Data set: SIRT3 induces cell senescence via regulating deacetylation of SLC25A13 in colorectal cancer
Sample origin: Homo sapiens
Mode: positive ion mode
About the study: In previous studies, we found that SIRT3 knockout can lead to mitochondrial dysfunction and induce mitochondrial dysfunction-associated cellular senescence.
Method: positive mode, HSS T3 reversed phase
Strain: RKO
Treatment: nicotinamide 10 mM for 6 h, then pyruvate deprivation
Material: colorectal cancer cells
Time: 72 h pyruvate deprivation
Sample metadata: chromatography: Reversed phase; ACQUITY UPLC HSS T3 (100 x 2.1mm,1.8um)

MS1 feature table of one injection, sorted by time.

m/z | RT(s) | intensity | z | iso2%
659.8211 | 530 | 5.8e5 | - | -
642.1863 | 530 | 4.9e5 | - | -
281.0938 | 530 | 3.9e5 | - | -
650.8943 | 530 | 3.6e5 | - | -
259.0734 | 531 | 1.4e6 | - | -
277.1168 | 531 | 4.4e5 | - | -
263.0835 | 532 | 1.4e6 | - | -
272.1300 | 532 | 8.7e5 | - | -
248.0575 | 532 | 8.0e5 | - | -
241.2024 | 532 | 7.7e5 | - | -
110.5216 | 532 | 5.1e5 | - | -
278.1406 | 532 | 3.4e5 | - | -
340.2577 | 533 | 6.5e5 | - | -
261.1254 | 533 | 5.0e5 | - | -
183.1008 | 533 | 3.6e5 | - | -
679.5080 | 533 | 3.5e5 | - | -
550.1591 | 534 | 4.3e5 | - | -
291.1145 | 534 | 4.2e5 | - | -
546.3292 | 535 | 8.9e5 | - | -
160.0961 | 535 | 6.1e5 | - | -
333.1459 | 535 | 4.0e5 | - | -
220.0628 | 535 | 3.4e5 | - | -
336.1647 | 536 | 1.7e6 | - | -
111.0390 | 537 | 1.4e6 | - | -
116.1067 | 537 | 8.6e5 | - | -
284.0547 | 537 | 6.6e5 | - | -
261.0349 | 537 | 6.3e5 | - | -
110.5216 | 537 | 4.9e5 | - | -
436.2088 | 539 | 3.8e5 | - | -
91.0543 | 540 | 2.0e6 | - | -
174.1117 | 540 | 8.2e5 | - | -
257.1019 | 540 | 6.3e5 | - | -
120.0553 | 540 | 6.3e5 | - | -
420.0392 | 540 | 3.9e5 | - | -
449.1499 | 542 | 1.6e6 | 1 | -
204.1221 | 542 | 3.9e5 | - | -
157.0852 | 542 | 3.5e5 | - | -
472.1725 | 543 | 2.3e6 | 1 | -
262.0730 | 544 | 1.6e6 | 1 | -
204.1044 | 544 | 1.1e6 | - | -
228.1219 | 544 | 7.8e5 | - | -
515.1670 | 544 | 5.6e5 | - | -
705.2187 | 544 | 5.3e5 | - | -
186.1116 | 545 | 1.2e6 | - | -
314.1270 | 545 | 7.4e5 | - | -
277.0668 | 545 | 6.3e5 | - | -
917.0785 | 545 | 3.4e5 | - | -
287.2135 | 546 | 5.2e6 | 1 | -
317.1876 | 546 | 2.3e6 | - | -
376.1880 | 546 | 1.4e6 | - | -
398.1699 | 546 | 7.1e5 | - | -
377.1435 | 546 | 6.0e5 | - | -
917.1553 | 546 | 4.7e5 | - | -
851.5728 | 546 | 4.3e5 | - | -
851.7153 | 546 | 3.9e5 | - | -
462.1879 | 547 | 4.8e5 | - | -
851.7893 | 547 | 3.8e5 | - | -
851.8592 | 547 | 3.5e5 | - | -
795.0698 | 547 | 3.5e5 | - | -
274.1419 | 548 | 6.1e5 | - | -
794.8694 | 548 | 3.8e5 | - | -
795.0009 | 548 | 3.7e5 | - | -
172.1323 | 548 | 7.0e5 | - | -
220.0627 | 548 | 5.2e5 | - | -
851.6461 | 548 | 4.8e5 | - | -
851.9301 | 548 | 3.7e5 | - | -
285.1293 | 548 | 3.6e5 | - | -
234.2051 | 549 | 1.8e6 | - | -
440.1461 | 549 | 1.1e6 | - | -
705.0517 | 550 | 4.3e5 | - | -
253.1076 | 550 | 3.8e5 | - | -
318.1895 | 551 | 4.7e5 | - | -
705.1355 | 551 | 4.1e5 | - | -
227.1531 | 552 | 1.8e6 | - | -
123.0437 | 552 | 9.8e5 | - | -
745.3773 | 552 | 4.5e5 | - | -
151.0747 | 552 | 3.7e5 | - | -
208.0958 | 553 | 9.6e5 | - | -
331.1068 | 553 | 7.6e5 | - | -
352.1307 | 553 | 7.2e5 | - | -
123.0801 | 553 | 4.9e5 | - | -
251.1840 | 553 | 4.6e5 | - | -
321.1291 | 554 | 1.7e6 | 1 | -
299.1473 | 554 | 1.6e6 | 1 | -
135.0799 | 554 | 8.5e5 | - | -
454.1617 | 554 | 8.4e5 | - | -
220.0957 | 554 | 7.1e5 | - | -
287.1450 | 554 | 5.6e5 | - | -
119.0852 | 554 | 4.3e5 | - | -
265.1631 | 554 | 3.9e5 | - | -
165.0750 | 554 | 3.4e5 | - | -
857.2636 | 555 | 3.8e5 | - | -
315.6603 | 556 | 8.7e5 | - | -
410.1357 | 557 | 3.3e6 | 1 | -
218.1376 | 557 | 9.2e5 | - | -
318.2985 | 557 | 5.0e5 | - | -
168.1011 | 557 | 4.9e5 | - | -
214.1063 | 557 | 3.5e5 | - | -
304.1560 | 558 | 5.3e5 | - | -
345.2186 | 560 | 2.6e6 | 1 | -
173.1132 | 560 | 1.2e6 | - | -
448.2088 | 560 | 7.4e5 | - | -
460.1181 | 560 | 4.5e5 | - | -
427.1510 | 561 | 1.2e6 | - | -
335.1040 | 561 | 6.1e5 | - | -
137.0591 | 561 | 4.6e5 | - | -
402.2035 | 562 | 1.9e6 | - | -
424.1852 | 562 | 1.0e6 | - | -
120.0440 | 562 | 5.5e5 | - | -
111.5215 | 562 | 4.4e5 | - | -
114.1093 | 563 | 1.8e6 | - | -
143.1028 | 563 | 1.5e6 | - | -
210.1841 | 563 | 9.3e5 | - | -
167.1031 | 563 | 8.7e5 | - | -
227.2106 | 563 | 6.8e5 | - | -
186.6185 | 563 | 6.7e5 | - | -
290.1403 | 563 | 5.9e5 | - | -
110.5216 | 563 | 5.7e5 | - | -
157.5920 | 563 | 5.1e5 | - | -
651.0477 | 563 | 4.2e5 | - | -
97.9914 | 563 | 4.2e5 | - | -
114.0370 | 563 | 3.4e5 | - | -
160.0418 | 564 | 1.6e6 | - | -
230.0470 | 564 | 4.5e5 | - | -
153.0539 | 564 | 3.5e5 | - | -
179.0629 | 565 | 2.4e6 | - | -
769.1473 | 565 | 4.7e5 | - | -
769.2401 | 565 | 4.4e5 | - | -
424.1513 | 566 | 1.6e6 | - | -
375.0965 | 566 | 9.5e5 | - | -
779.6966 | 566 | 8.2e5 | - | -
317.3146 | 566 | 8.1e5 | - | -
779.3304 | 567 | 5.4e5 | - | -
265.0682 | 567 | 4.2e5 | - | -
450.1670 | 568 | 2.9e6 | 1 | -
288.1575 | 568 | 9.9e5 | 2 | -
157.1328 | 568 | 8.2e5 | - | -
693.6895 | 569 | 1.7e6 | 3 | -
171.1008 | 569 | 7.7e5 | - | -
189.1113 | 569 | 7.6e5 | - | -
128.1065 | 569 | 5.7e5 | - | -
676.3351 | 570 | 4.2e5 | - | -
125.0957 | 570 | 4.1e5 | - | -
500.2400 | 571 | 5.7e5 | - | -
313.1605 | 572 | 4.2e5 | - | -
650.9711 | 572 | 3.6e5 | - | -
218.1200 | 573 | 6.3e5 | - | -
176.0697 | 573 | 3.8e5 | - | -
403.0904 | 574 | 4.3e5 | - | -
232.1684 | 576 | 1.8e6 | - | -
544.2296 | 576 | 1.2e6 | 1 | -
198.1479 | 576 | 9.9e5 | - | -
216.1584 | 576 | 7.1e5 | - | -
238.1400 | 576 | 5.0e5 | - | -
149.0227 | 577 | 4.2e6 | 1 | -
181.0486 | 577 | 1.3e6 | - | -
139.1111 | 577 | 5.2e5 | - | -
164.0415 | 577 | 4.4e5 | - | -
705.1362 | 577 | 4.0e5 | - | -
156.0203 | 577 | 3.7e5 | - | -
217.1060 | 578 | 1.1e6 | - | -
339.1353 | 578 | 5.2e5 | - | -
111.0803 | 578 | 4.3e5 | - | -
199.0891 | 579 | 4.1e5 | - | -
705.2177 | 580 | 7.3e5 | - | -
247.2393 | 580 | 3.7e5 | - | -
163.1321 | 581 | 1.6e6 | - | -
185.1139 | 581 | 8.6e5 | - | -
309.2255 | 581 | 7.6e5 | - | -
110.5216 | 581 | 6.2e5 | - | -
688.0200 | 581 | 5.1e5 | - | -
286.1633 | 582 | 7.7e5 | - | -
331.2074 | 582 | 3.5e5 | - | -
290.2674 | 583 | 2.0e6 | - | -
472.2882 | 583 | 8.9e5 | - | -
345.2188 | 583 | 5.8e5 | - | -
333.3093 | 583 | 4.0e5 | - | -
114.0731 | 584 | 1.7e6 | - | -
323.2047 | 584 | 3.8e5 | - | -
456.1233 | 585 | 1.5e6 | 1 | -
146.0594 | 586 | 1.4e6 | - | -
260.2207 | 586 | 4.9e5 | - | -
345.1865 | 586 | 3.9e5 | - | -
388.2242 | 587 | 1.2e6 | 1 | -
194.6159 | 587 | 8.4e5 | - | -
471.3041 | 588 | 7.7e5 | - | -
244.2259 | 589 | 2.9e6 | 1 | -
228.1219 | 589 | 1.1e6 | - | -
182.1167 | 589 | 8.2e5 | - | -
139.0173 | 589 | 3.9e5 | - | -
176.0698 | 590 | 1.3e6 | - | -
130.0646 | 590 | 5.6e5 | - | -
403.0903 | 591 | 4.3e5 | - | -
352.2439 | 591 | 4.1e5 | - | -
110.5216 | 592 | 6.6e5 | - | -
714.8060 | 592 | 3.9e5 | - | -
167.1059 | 593 | 5.7e5 | - | -
316.2830 | 593 | 4.2e5 | - | -
558.2451 | 594 | 4.7e6 | 1 | -
202.0523 | 594 | 1.4e6 | - | -
156.0470 | 594 | 4.1e5 | - | -
219.0559 | 595 | 9.0e5 | - | -
183.0772 | 595 | 1.9e6 | - | -
98.9842 | 595 | 1.6e6 | - | -
604.3229 | 595 | 1.6e6 | - | -
129.1269 | 595 | 5.8e5 | - | -
452.1827 | 596 | 7.4e5 | - | -
120.0652 | 596 | 5.5e5 | - | -
262.1060 | 597 | 1.4e6 | - | -
260.2570 | 597 | 1.2e6 | - | -
216.1009 | 597 | 5.6e5 | 1 | -
484.1546 | 598 | 5.1e5 | - | -
302.3037 | 598 | 3.7e5 | - | -
273.1342 | 598 | 3.6e5 | - | -
293.1036 | 599 | 4.5e5 | - | -
212.1634 | 600 | 2.1e6 | - | -
230.1739 | 600 | 1.5e6 | - | -
252.1556 | 600 | 9.5e5 | - | -
225.0139 | 600 | 5.5e5 | - | -
145.1217 | 600 | 4.7e5 | - | -
418.2600 | 601 | 4.2e5 | - | -
359.2343 | 602 | 2.6e6 | 1 | -
605.3262 | 602 | 5.0e5 | - | -
284.0548 | 602 | 3.9e5 | - | -
180.1209 | 603 | 2.1e6 | 2 | -
279.2028 | 603 | 1.5e6 | - | -
193.1302 | 603 | 6.5e5 | - | -
257.2209 | 604 | 3.8e6 | 1 | -
262.0730 | 604 | 9.0e5 | - | -
232.1355 | 604 | 6.3e5 | - | -
240.1945 | 604 | 6.3e5 | - | -
348.3089 | 604 | 5.8e5 | - | -
779.5143 | 604 | 5.7e5 | - | -
705.2186 | 604 | 4.0e5 | - | -
269.1999 | 605 | 3.9e6 | 1 | -
268.1921 | 605 | 6.0e5 | - | -
153.1267 | 605 | 4.3e5 | - | -
769.1468 | 605 | 4.0e5 | - | -
779.4229 | 605 | 3.6e5 | - | -
112.5194 | 605 | 3.6e5 | - | -
195.1596 | 606 | 1.4e6 | - | -
340.1559 | 607 | 3.6e6 | 1 | -
372.1820 | 607 | 1.2e6 | - | -
89.5068 | 607 | 1.2e6 | - | -
304.2830 | 607 | 5.3e5 | - | -
345.3093 | 607 | 3.7e5 | - | -
238.1765 | 608 | 1.5e6 | - | -
198.1843 | 608 | 1.3e6 | - | -
181.1578 | 608 | 6.8e5 | - | -
261.2523 | 608 | 4.7e5 | - | -
112.5194 | 608 | 3.9e5 | - | -
163.1474 | 609 | 5.8e5 | - | -
461.1783 | 609 | 4.0e5 | - | -
110.5216 | 610 | 1.0e6 | - | -
200.1636 | 610 | 6.0e5 | - | -
112.9666 | 610 | 4.5e5 | - | -
367.2669 | 610 | 3.9e5 | - | -
393.2226 | 610 | 3.5e5 | - | -
460.2774 | 610 | 3.4e5 | - | -
384.2934 | 611 | 3.6e5 | - | -
91.5047 | 611 | 3.5e5 | - | -
389.2488 | 611 | 3.4e5 | - | -
585.3347 | 612 | 5.8e5 | - | -
308.0896 | 612 | 5.1e5 | - | -
195.9926 | 612 | 4.4e5 | - | -
79.0420 | 612 | 3.7e5 | - | -
256.2622 | 613 | 1.3e6 | - | -
88.0217 | 613 | 1.0e6 | - | -
583.5143 | 613 | 8.4e5 | - | -
779.6959 | 613 | 6.7e5 | - | -
350.3036 | 613 | 3.8e5 | - | -
178.0346 | 614 | 4.4e6 | - | -
296.2548 | 614 | 1.5e6 | - | -
260.1671 | 614 | 1.3e6 | - | -
599.3128 | 614 | 6.5e5 | - | -
427.3757 | 614 | 5.1e5 | - | -
335.2199 | 614 | 4.5e5 | - | -
378.3194 | 615 | 9.6e5 | - | -
301.2833 | 615 | 8.2e5 | - | -
714.5556 | 615 | 4.5e5 | - | -
130.1220 | 615 | 4.0e5 | - | -
334.2933 | 616 | 3.4e6 | 1 | -
528.2350 | 616 | 2.0e6 | - | -
466.1983 | 616 | 1.9e6 | 1 | -
132.1014 | 616 | 1.4e6 | - | -
604.3228 | 616 | 7.4e5 | - | -
362.3245 | 617 | 2.1e6 | 1 | -
406.3506 | 617 | 4.6e5 | - | -
80.0498 | 618 | 4.8e6 | - | -
242.2464 | 618 | 4.4e5 | - | -
219.1733 | 618 | 4.0e5 | - | -
99.0131 | 618 | 3.7e5 | - | -
186.2208 | 619 | 3.5e6 | 1 | -
839.6585 | 619 | 1.6e6 | - | -
1048.8183 | 619 | 8.9e5 | 2 | -
840.0581 | 619 | 7.6e5 | - | -
839.8577 | 619 | 6.6e5 | - | -
624.3916 | 619 | 4.6e5 | - | -
1048.5675 | 619 | 3.9e5 | - | -
460.2772 | 619 | 3.9e5 | - | -
99.5311 | 619 | 3.8e5 | - | -
316.2829 | 620 | 1.7e6 | - | -
1049.0703 | 620 | 1.2e6 | - | -
839.4571 | 620 | 1.1e6 | - | -
839.2562 | 620 | 9.3e5 | 1 | -
165.9821 | 620 | 5.0e5 | - | -
839.0555 | 620 | 4.2e5 | - | -
297.1317 | 620 | 3.5e5 | - | -
1049.5707 | 621 | 7.3e5 | - | -
373.0597 | 621 | 3.9e5 | - | -
357.0859 | 622 | 3.0e6 | 1 | -
254.2464 | 622 | 2.9e6 | 1 | -
288.2517 | 622 | 1.6e6 | 1 | -
331.2473 | 622 | 1.2e6 | - | -
114.0369 | 622 | 9.8e5 | - | -
302.2132 | 622 | 7.6e5 | - | -
779.4222 | 622 | 5.0e5 | - | -
380.1618 | 622 | 5.0e5 | - | -
352.1306 | 622 | 4.7e5 | - | -
215.5285 | 622 | 3.9e5 | - | -
217.1423 | 622 | 3.8e5 | - | -
96.8412 | 622 | 3.5e5 | - | -
529.3681 | 623 | 3.7e6 | 1 | -
110.5216 | 623 | 1.3e6 | - | -
236.0415 | 623 | 6.3e5 | - | -
143.0333 | 623 | 9.4e5 | - | -
659.8979 | 623 | 3.6e5 | - | -
121.1008 | 623 | 3.6e5 | - | -
198.1842 | 624 | 5.0e6 | 1 | -
180.1737 | 624 | 3.1e6 | - | -
289.2469 | 624 | 2.8e6 | - | -
382.1521 | 624 | 1.6e6 | 1 | -
163.1473 | 624 | 1.3e6 | - | -
509.3538 | 624 | 1.2e6 | 1 | -
500.1825 | 624 | 1.2e6 | - | -
208.1685 | 624 | 1.1e6 | - | -
181.1577 | 624 | 1.1e6 | - | -
245.1735 | 624 | 1.1e6 | - | -
282.1450 | 624 | 7.3e5 | - | -
487.3717 | 624 | 6.0e5 | - | -
227.1630 | 624 | 5.6e5 | - | -
209.1525 | 624 | 5.4e5 | - | -
138.1271 | 624 | 5.2e5 | - | -
124.1117 | 624 | 5.1e5 | - | -
295.2252 | 624 | 5.0e5 | - | -
256.1317 | 624 | 4.3e5 | - | -
173.1317 | 624 | 3.4e5 | - | -
83.0857 | 624 | 3.4e5 | - | -
200.2363 | 625 | 1.5e6 | - | -
129.0541 | 625 | 3.6e5 | - | -
97.5144 | 625 | 3.5e5 | - | -
418.3866 | 626 | 1.3e6 | 1 | -
334.2933 | 626 | 6.5e5 | - | -
185.1640 | 626 | 5.6e5 | - | -
391.2822 | 626 | 5.3e5 | - | -
546.3523 | 626 | 4.2e5 | - | -
155.9928 | 626 | 3.6e5 | - | -
414.3303 | 627 | 3.5e6 | 1 | -
528.1772 | 627 | 1.8e6 | 1 | -
125.0957 | 627 | 4.4e5 | - | -
857.4643 | 627 | 3.7e5 | - | -
462.3401 | 628 | 1.2e6 | 1 | -
358.2260 | 628 | 9.0e5 | - | -
258.2777 | 628 | 8.0e5 | - | -
169.0487 | 628 | 7.9e5 | - | -
180.1010 | 628 | 7.5e5 | - | -
316.2829 | 628 | 4.1e5 | - | -
453.1858 | 630 | 1.7e6 | 1 | -
346.3296 | 630 | 7.7e5 | - | -
332.3140 | 630 | 4.9e5 | - | -
477.2654 | 630 | 4.3e5 | - | -
250.1107 | 631 | 5.4e6 | 1 | -
257.1304 | 631 | 3.8e6 | 1 | -
244.2622 | 631 | 3.2e6 | 1 | -
273.1252 | 631 | 1.2e6 | - | -
276.2671 | 631 | 1.0e6 | - | -
115.9638 | 631 | 8.3e5 | - | -
214.2518 | 631 | 7.7e5 | - | -
260.2358 | 631 | 4.6e5 | - | -
467.3306 | 631 | 4.4e5 | - | -
687.2114 | 632 | 2.6e6 | 1 | 15
304.2829 | 632 | 2.3e6 | 1 | -
169.0600 | 632 | 1.0e6 | - | -
304.2288 | 632 | 3.7e5 | - | -
462.2098 | 633 | 1.1e6 | - | -
216.0679 | 633 | 7.1e5 | - | -
230.2103 | 633 | 4.7e5 | - | -
133.1006 | 633 | 4.1e5 | - | -
84.0446 | 634 | 4.0e6 | - | -
445.1833 | 634 | 3.5e6 | 1 | -
467.1655 | 634 | 9.0e5 | - | -
353.1146 | 634 | 5.7e5 | - | -
151.1110 | 634 | 4.5e5 | - | -
728.4691 | 635 | 9.1e5 | 1 | -
93.0700 | 635 | 3.4e5 | - | -
431.2042 | 636 | 3.8e6 | 1 | -
448.2305 | 636 | 2.3e6 | 1 | -
194.1167 | 636 | 7.5e5 | - | -
317.1776 | 636 | 6.9e5 | - | -
112.5194 | 636 | 5.7e5 | - | -
